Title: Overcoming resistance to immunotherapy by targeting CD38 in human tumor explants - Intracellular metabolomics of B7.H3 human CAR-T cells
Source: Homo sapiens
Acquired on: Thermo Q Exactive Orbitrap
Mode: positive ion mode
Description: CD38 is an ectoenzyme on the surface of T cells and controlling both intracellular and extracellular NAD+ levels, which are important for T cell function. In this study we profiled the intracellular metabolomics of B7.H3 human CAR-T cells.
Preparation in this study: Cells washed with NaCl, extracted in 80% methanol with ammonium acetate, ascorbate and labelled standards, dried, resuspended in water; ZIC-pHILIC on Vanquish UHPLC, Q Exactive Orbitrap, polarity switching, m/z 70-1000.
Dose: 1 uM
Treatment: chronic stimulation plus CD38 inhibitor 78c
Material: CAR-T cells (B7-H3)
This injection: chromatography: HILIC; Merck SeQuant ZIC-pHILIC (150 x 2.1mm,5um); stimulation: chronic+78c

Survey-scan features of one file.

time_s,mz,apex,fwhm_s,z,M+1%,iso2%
275,168.150,3.0e5,52,-,-,-
275,235.119,2.6e5,6,-,-,-
276,247.115,2.8e5,12,-,-,-
277,111.055,2.0e6,16,-,-,-
277,468.136,9.2e5,16,-,-,-
277,165.066,6.9e5,24,-,-,-
277,336.110,6.3e5,59,-,-,-
277,180.113,5.8e5,13,-,-,-
277,230.145,4.5e5,9,-,-,-
277,292.063,2.5e5,20,-,-,-
277,476.121,2.4e5,15,-,-,-
278,128.034,2.0e6,16,-,-,-
278,402.115,1.4e6,13,-,-,-
278,233.163,5.9e5,9,-,-,-
278,116.079,5.3e5,15,-,-,-
278,162.113,4.8e5,19,-,-,-
278,115.063,4.4e5,17,-,-,-
278,199.091,3.8e5,23,-,-,-
278,220.143,2.6e5,17,-,-,-
278,328.173,2.4e5,9,-,-,-
279,118.082,9.3e5,14,1,17,-
279,306.082,4.9e5,23,-,-,-
279,169.134,3.5e5,88,-,-,-
279,328.139,3.2e5,20,-,-,-
279,289.034,3.1e5,17,-,-,-
279,280.102,2.4e5,94,-,-,-
280,103.087,1.5e6,10,-,-,-
280,139.067,5.5e5,15,-,-,-
280,102.066,5.3e5,15,-,-,-
280,244.119,3.2e5,13,-,-,-
280,136.048,3.2e5,16,-,-,-
280,141.018,2.4e5,7,-,-,-
281,500.152,5.1e5,13,-,-,-
281,193.084,3.6e5,16,-,-,-
281,117.091,3.1e5,12,-,-,-
281,230.085,2.4e5,30,-,-,-
283,352.064,1.1e6,19,-,-,-
283,271.045,7.0e5,14,-,-,-
283,256.129,4.7e5,24,-,-,-
283,243.050,3.6e5,28,-,-,-
